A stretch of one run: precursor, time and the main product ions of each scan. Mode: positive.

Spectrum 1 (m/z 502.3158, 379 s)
[121.103,76] / [137.062,70] / [138.034,82] / [163.118,65] / [166.091,79] / [168.111,81] / [173.094,66] / [174.072,76] / [180.100,100] / [197.126,68] / [299.148,71] / [467.325,85] / [468.331,64] / [481.237,65]

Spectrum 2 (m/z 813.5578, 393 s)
[245.155,11] / [271.171,16] / [317.229,6] / [335.240,26] / [336.243,6] / [353.251,100] / [354.254,22] / [355.265,28] / [356.268,5] / [371.261,40] / [372.264,11] / [373.276,13] / [389.272,41] / [390.275,9]

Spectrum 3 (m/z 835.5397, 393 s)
[335.238,2] / [353.249,6] / [354.252,2] / [371.260,3] / [389.271,2] / [426.255,4] / [426.757,2] / [429.265,100] / [430.268,24] / [431.274,6] / [447.275,17] / [448.278,5] / [835.534,2]

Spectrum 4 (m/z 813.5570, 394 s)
[245.155,10] / [271.170,17] / [317.228,6] / [335.238,28] / [336.241,6] / [353.250,100] / [354.252,22] / [355.264,25] / [371.260,41] / [372.262,10] / [373.274,12] / [389.271,37] / [390.274,9] / [407.280,4]

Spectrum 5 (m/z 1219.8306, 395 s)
[271.170,7] / [335.238,13] / [353.249,76] / [354.253,20] / [355.262,7] / [371.260,40] / [372.263,11] / [373.273,6] / [389.271,100] / [390.273,22] / [407.281,54] / [408.284,14] / [813.556,17] / [814.557,8]

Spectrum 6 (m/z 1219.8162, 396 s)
[335.233,11] / [353.246,86] / [354.248,21] / [355.258,12] / [371.255,34] / [372.259,10] / [373.269,9] / [389.266,90] / [390.269,28] / [407.276,100] / [408.279,26] / [409.283,5] / [813.546,16] / [814.549,7]

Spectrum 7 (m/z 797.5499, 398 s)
[102.066,29] / [133.086,31] / [166.087,28] / [177.107,33] / [337.258,31] / [353.245,85] / [354.247,53] / [355.259,100] / [356.262,50] / [371.257,28] / [372.260,32] / [373.265,37] / [389.268,62] / [393.221,50]

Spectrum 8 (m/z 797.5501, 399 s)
[177.111,23] / [245.149,20] / [353.247,49] / [354.248,24] / [355.262,100] / [356.262,23] / [357.270,23] / [371.252,36] / [372.259,20] / [373.272,39] / [389.196,29] / [389.266,26] / [391.199,28] / [393.223,31]

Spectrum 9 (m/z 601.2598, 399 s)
[102.070,4] / [124.078,5] / [133.084,9] / [166.089,5] / [177.110,8] / [243.111,6] / [271.144,8] / [285.120,10] / [286.124,6] / [299.136,100] / [300.140,23] / [301.150,9] / [303.135,7] / [463.242,4]

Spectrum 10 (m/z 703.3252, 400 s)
[290.100,11] / [343.160,15] / [381.137,14] / [382.146,10] / [453.160,45] / [454.166,48] / [455.174,61] / [456.181,24] / [578.242,100] / [579.245,32] / [580.258,56] / [581.263,17] / [591.308,12] / [703.324,32]

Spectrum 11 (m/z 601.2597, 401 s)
[102.066,4] / [124.079,5] / [133.085,9] / [177.111,6] / [243.111,5] / [244.114,3] / [271.137,5] / [285.120,15] / [286.126,4] / [299.136,100] / [300.139,19] / [301.148,11] / [303.130,14] / [304.136,7]

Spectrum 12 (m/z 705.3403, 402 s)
[177.111,15] / [290.099,19] / [343.158,22] / [381.140,16] / [453.161,46] / [454.167,48] / [455.175,53] / [456.181,47] / [578.242,72] / [579.245,26] / [580.259,100] / [581.263,38] / [703.329,29] / [705.341,44]

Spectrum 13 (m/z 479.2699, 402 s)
[123.052,62] / [146.057,37] / [159.115,29] / [180.099,25] / [213.160,26] / [255.093,100] / [286.213,94] / [289.166,24] / [302.207,35] / [330.204,65] / [337.251,48] / [418.255,76] / [419.261,33] / [426.289,61]

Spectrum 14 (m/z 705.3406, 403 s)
[290.098,31] / [292.114,16] / [343.161,16] / [381.140,18] / [453.161,50] / [454.170,38] / [455.177,83] / [456.181,41] / [578.243,100] / [579.247,48] / [580.259,60] / [581.262,26] / [703.330,39] / [705.344,30]

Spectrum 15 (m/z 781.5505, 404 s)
[245.150,21] / [271.167,17] / [335.234,21] / [336.237,8] / [339.263,16] / [353.243,73] / [354.246,26] / [355.255,9] / [357.276,100] / [358.279,32] / [371.255,36] / [372.257,8] / [389.266,33] / [390.270,11]

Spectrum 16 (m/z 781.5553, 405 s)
[245.152,11] / [271.168,14] / [335.235,21] / [336.238,11] / [339.263,6] / [353.244,72] / [354.247,19] / [357.274,100] / [358.280,12] / [359.281,5] / [371.255,24] / [372.256,9] / [389.264,27] / [390.269,10]

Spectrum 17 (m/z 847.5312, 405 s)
[135.116,5] / [175.147,4] / [201.159,3] / [203.177,3] / [207.134,3] / [215.176,3] / [221.152,3] / [229.192,3] / [243.209,3] / [275.199,5] / [339.265,12] / [357.275,100] / [358.279,21] / [359.283,3]

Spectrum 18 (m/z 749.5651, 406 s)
[135.111,16] / [144.076,17] / [175.148,25] / [180.097,22] / [211.115,15] / [215.176,20] / [259.107,19] / [275.199,18] / [299.131,21] / [339.265,19] / [357.277,100] / [358.280,38] / [359.299,16] / [375.290,15]

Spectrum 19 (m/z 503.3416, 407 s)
[133.083,21] / [135.115,29] / [180.105,20] / [191.099,36] / [201.163,21] / [339.256,18] / [389.797,19] / [450.318,21] / [467.319,38] / [485.336,100] / [485.402,20] / [486.336,38] / [487.336,23] / [503.340,87]

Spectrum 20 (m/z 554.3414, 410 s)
[149.134,28] / [175.145,25] / [223.146,59] / [237.161,25] / [395.220,91] / [396.227,40] / [413.231,100] / [414.238,56] / [431.245,74] / [432.240,54] / [493.190,43] / [511.201,39] / [512.198,34] / [529.209,48]

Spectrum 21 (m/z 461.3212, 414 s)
[160.077,12] / [162.109,9] / [165.015,9] / [177.051,11] / [200.105,14] / [201.162,11] / [213.165,11] / [229.155,11] / [245.127,22] / [287.137,50] / [301.147,10] / [305.146,19] / [385.387,10] / [461.321,100]

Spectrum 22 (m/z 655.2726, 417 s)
[135.117,10] / [161.129,7] / [168.103,8] / [180.107,7] / [212.157,6] / [238.106,6] / [259.138,6] / [303.174,8] / [325.151,7] / [345.170,7] / [351.195,7] / [429.255,8] / [447.256,7] / [655.277,100]

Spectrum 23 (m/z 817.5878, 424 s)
[213.163,5] / [245.153,10] / [247.168,3] / [319.242,7] / [337.252,17] / [338.255,4] / [355.268,100] / [355.883,6] / [356.268,87] / [357.270,12] / [373.276,95] / [374.278,54] / [375.280,7] / [391.284,6]

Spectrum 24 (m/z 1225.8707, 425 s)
[355.266,84] / [356.267,40] / [357.270,4] / [373.277,100] / [374.278,68] / [375.280,8] / [391.284,18] / [392.288,5] / [781.561,5] / [799.572,16] / [800.575,8] / [817.585,37] / [818.588,30] / [819.589,8]

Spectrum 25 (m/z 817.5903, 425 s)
[213.164,8] / [245.154,15] / [247.169,5] / [319.242,9] / [337.253,27] / [338.256,6] / [355.268,100] / [355.886,10] / [356.269,98] / [357.270,18] / [373.277,99] / [374.278,71] / [375.280,10] / [391.284,9]

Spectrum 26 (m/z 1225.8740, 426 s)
[337.252,5] / [355.266,88] / [356.267,49] / [357.269,6] / [373.278,100] / [374.279,79] / [375.280,9] / [391.284,21] / [781.561,5] / [799.573,18] / [800.576,8] / [817.586,36] / [818.589,27] / [819.590,8]

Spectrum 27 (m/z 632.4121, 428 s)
[213.162,4] / [227.180,4] / [245.152,6] / [355.263,100] / [356.266,28] / [357.268,4] / [373.273,14] / [374.275,5] / [429.230,6] / [447.240,44] / [448.243,12] / [465.252,39] / [466.255,13] / [483.262,6]

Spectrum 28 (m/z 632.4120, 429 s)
[245.153,4] / [319.242,3] / [337.253,5] / [355.263,100] / [356.267,25] / [357.266,6] / [373.273,12] / [374.274,3] / [429.232,8] / [447.241,32] / [448.247,9] / [465.251,38] / [466.254,13] / [483.261,7]

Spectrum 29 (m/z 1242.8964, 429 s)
[355.263,49] / [356.266,14] / [373.274,100] / [374.277,29] / [391.283,13] / [426.321,95] / [427.324,22] / [431.277,26] / [799.570,7] / [817.582,43] / [818.585,23] / [839.562,8] / [855.529,8] / [856.532,7]

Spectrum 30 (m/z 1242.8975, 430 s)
[355.262,49] / [356.266,15] / [373.273,100] / [374.277,26] / [391.284,14] / [426.321,92] / [427.325,25] / [431.276,24] / [799.569,8] / [817.583,43] / [818.583,19] / [819.586,6] / [839.564,8] / [855.530,6]

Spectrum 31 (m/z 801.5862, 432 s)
[159.116,2] / [245.153,4] / [319.241,2] / [337.252,7] / [355.263,100] / [356.266,29] / [357.271,4] / [373.274,42] / [374.276,13] / [375.280,2]

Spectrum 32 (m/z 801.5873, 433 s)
[213.163,2] / [245.153,4] / [319.241,3] / [337.251,5] / [355.263,100] / [356.266,27] / [357.269,4] / [373.273,36] / [374.276,9]

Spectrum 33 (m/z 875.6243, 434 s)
[355.262,43] / [356.266,11] / [373.273,33] / [374.277,6] / [395.297,10] / [413.304,100] / [414.308,41] / [415.310,7] / [417.335,4] / [431.314,79] / [432.317,24] / [433.320,4] / [449.324,3] / [470.378,3]

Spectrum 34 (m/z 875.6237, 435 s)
[253.194,3] / [355.262,40] / [356.264,14] / [373.272,26] / [374.275,7] / [381.313,3] / [395.293,8] / [399.326,7] / [413.304,100] / [414.307,29] / [415.312,6] / [417.336,9] / [431.315,65] / [432.318,21]

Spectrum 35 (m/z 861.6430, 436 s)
[355.263,66] / [356.265,17] / [363.304,10] / [373.274,34] / [374.275,10] / [381.315,75] / [382.318,24] / [399.325,100] / [400.329,24] / [414.299,37] / [415.303,17] / [417.335,68] / [418.337,16] / [432.311,13]

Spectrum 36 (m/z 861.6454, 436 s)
[355.262,78] / [356.265,21] / [363.301,11] / [373.273,42] / [374.276,12] / [381.314,100] / [382.317,29] / [399.325,98] / [400.329,35] / [414.299,30] / [415.305,12] / [417.334,68] / [418.339,14] / [432.312,8]

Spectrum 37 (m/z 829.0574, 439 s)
[301.218,8] / [355.263,100] / [356.263,25] / [357.277,46] / [358.282,13] / [373.273,48] / [374.272,9] / [431.273,16] / [432.280,15] / [433.281,15] / [434.286,8] / [447.235,12] / [463.212,16] / [465.251,8]

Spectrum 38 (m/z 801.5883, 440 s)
[213.164,2] / [245.153,3] / [319.240,2] / [337.251,5] / [355.264,100] / [356.266,23] / [357.272,3] / [373.274,39] / [374.277,10]

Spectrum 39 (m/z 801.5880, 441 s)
[213.162,2] / [245.152,4] / [319.241,2] / [337.252,5] / [355.263,100] / [356.266,24] / [357.273,4] / [373.274,36] / [374.277,9]

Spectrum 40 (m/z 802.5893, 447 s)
[163.059,5] / [245.155,5] / [259.169,5] / [319.238,5] / [337.252,5] / [355.263,100] / [356.265,35] / [357.272,8] / [373.271,55] / [374.276,13] / [411.249,4] / [413.265,10] / [414.293,4] / [424.365,4]

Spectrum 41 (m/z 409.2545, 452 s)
[93.070,12] / [95.052,11] / [95.083,11] / [133.101,20] / [145.101,13] / [173.137,12] / [189.157,11] / [213.163,17] / [269.138,11] / [298.270,16] / [351.303,10] / [355.262,23] / [391.290,17] / [409.254,100]

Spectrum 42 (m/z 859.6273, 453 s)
[241.197,4] / [255.207,4] / [355.261,14] / [357.271,5] / [373.276,9] / [389.307,4] / [391.281,9] / [392.280,3] / [413.304,100] / [414.305,31] / [415.312,8] / [431.316,62] / [432.319,16] / [449.332,3]

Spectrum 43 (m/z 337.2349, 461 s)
[88.112,12] / [109.101,11] / [143.086,22] / [144.147,13] / [147.080,18] / [173.132,18] / [201.132,12] / [207.115,11] / [213.953,11] / [223.103,12] / [227.183,16] / [301.351,11] / [335.214,17] / [337.233,100]

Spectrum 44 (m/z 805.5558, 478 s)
[173.081,2] / [355.258,4] / [411.249,3] / [412.253,2] / [413.265,100] / [414.270,27] / [415.279,31] / [416.112,3] / [416.284,9] / [431.277,6] / [437.192,3]

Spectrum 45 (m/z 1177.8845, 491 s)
[339.268,7] / [340.271,2] / [357.282,100] / [357.898,3] / [358.283,66] / [359.285,6] / [375.290,27] / [376.292,7] / [393.300,4] / [785.594,5] / [786.596,3]

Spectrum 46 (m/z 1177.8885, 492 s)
[195.137,3] / [215.179,4] / [243.211,4] / [339.268,16] / [340.271,4] / [357.284,100] / [357.901,8] / [358.284,99] / [359.285,14] / [375.291,47] / [376.293,13] / [393.300,8] / [785.593,9] / [786.595,5]

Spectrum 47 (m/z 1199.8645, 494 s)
[357.278,12] / [358.282,4] / [415.282,100] / [416.285,28] / [417.288,4] / [433.292,13] / [434.294,4] / [807.573,4]

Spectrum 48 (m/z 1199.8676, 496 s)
[357.279,14] / [358.281,4] / [415.282,100] / [416.284,30] / [417.288,4] / [433.292,17] / [434.296,5] / [805.533,2] / [807.571,4] / [808.574,2]

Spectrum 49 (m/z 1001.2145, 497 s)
[357.278,100] / [358.282,28] / [412.275,6] / [431.247,6] / [449.260,7] / [608.420,25] / [608.922,24] / [609.424,9] / [609.922,6] / [805.529,8] / [806.528,6] / [823.540,29] / [824.545,19] / [825.543,6]

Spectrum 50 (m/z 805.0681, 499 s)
[357.279,24] / [358.282,7] / [415.282,100] / [416.285,18] / [433.292,10] / [434.295,2] / [449.258,2] / [608.420,4] / [608.921,2]

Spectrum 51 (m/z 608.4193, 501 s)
[195.138,8] / [215.178,13] / [221.151,7] / [247.169,8] / [275.202,7] / [357.279,100] / [358.281,28] / [413.235,11] / [431.246,47] / [432.249,14] / [449.256,64] / [450.259,12] / [467.268,22] / [468.270,9]

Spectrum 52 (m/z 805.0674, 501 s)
[357.278,21] / [358.282,6] / [413.266,4] / [415.282,100] / [416.285,15] / [433.292,10] / [608.419,3] / [608.922,3]

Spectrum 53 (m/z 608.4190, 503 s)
[215.182,8] / [221.155,7] / [275.199,7] / [339.267,6] / [357.278,100] / [358.282,28] / [359.284,6] / [413.237,13] / [431.246,30] / [432.247,9] / [449.258,53] / [450.259,18] / [467.266,13] / [468.267,7]

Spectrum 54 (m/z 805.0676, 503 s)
[357.278,25] / [358.281,8] / [413.266,9] / [414.270,3] / [415.282,100] / [416.285,19] / [433.291,12] / [449.255,2] / [608.419,4] / [608.919,3]

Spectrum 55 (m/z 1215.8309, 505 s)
[357.278,4] / [358.286,2] / [431.254,13] / [432.260,3] / [449.256,6] / [467.265,2] / [821.527,4] / [822.525,3] / [823.539,100] / [824.542,41] / [825.546,14] / [826.544,3] / [827.530,2] / [828.536,2]

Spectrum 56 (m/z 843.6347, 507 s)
[255.211,3] / [287.201,4] / [357.278,21] / [358.279,5] / [365.319,3] / [379.301,4] / [383.329,4] / [395.293,5] / [397.310,100] / [398.313,26] / [399.317,6] / [415.320,62] / [416.322,18] / [417.328,3]

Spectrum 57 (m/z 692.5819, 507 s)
[211.205,4] / [252.267,5] / [264.267,2] / [282.279,100] / [283.282,22] / [284.285,2] / [300.289,18] / [301.294,4]

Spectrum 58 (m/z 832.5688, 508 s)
[268.261,13] / [299.258,100] / [300.260,18] / [357.279,66] / [358.282,11] / [365.319,42] / [366.322,16] / [379.223,12] / [383.330,29] / [384.332,27] / [422.267,21] / [440.277,93] / [441.281,28] / [489.287,14]

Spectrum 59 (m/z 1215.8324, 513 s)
[155.071,2] / [357.283,3] / [431.256,28] / [432.256,12] / [433.260,3] / [449.260,5] / [450.274,3] / [627.885,3] / [628.389,2] / [823.540,100] / [823.671,2] / [824.542,48] / [825.544,16] / [826.549,2]

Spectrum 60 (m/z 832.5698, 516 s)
[155.010,5] / [268.262,8] / [299.257,100] / [300.261,18] / [357.278,17] / [379.222,9] / [383.329,5] / [422.266,23] / [437.191,8] / [440.278,63] / [441.188,7] / [441.280,17] / [442.294,5] / [489.288,5]

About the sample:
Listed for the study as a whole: Homo sapiens, Rattus norvegicus
MS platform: maXis
Preparation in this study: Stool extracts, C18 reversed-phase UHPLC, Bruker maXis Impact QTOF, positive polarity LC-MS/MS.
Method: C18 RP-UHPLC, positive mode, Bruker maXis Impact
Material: stool
Data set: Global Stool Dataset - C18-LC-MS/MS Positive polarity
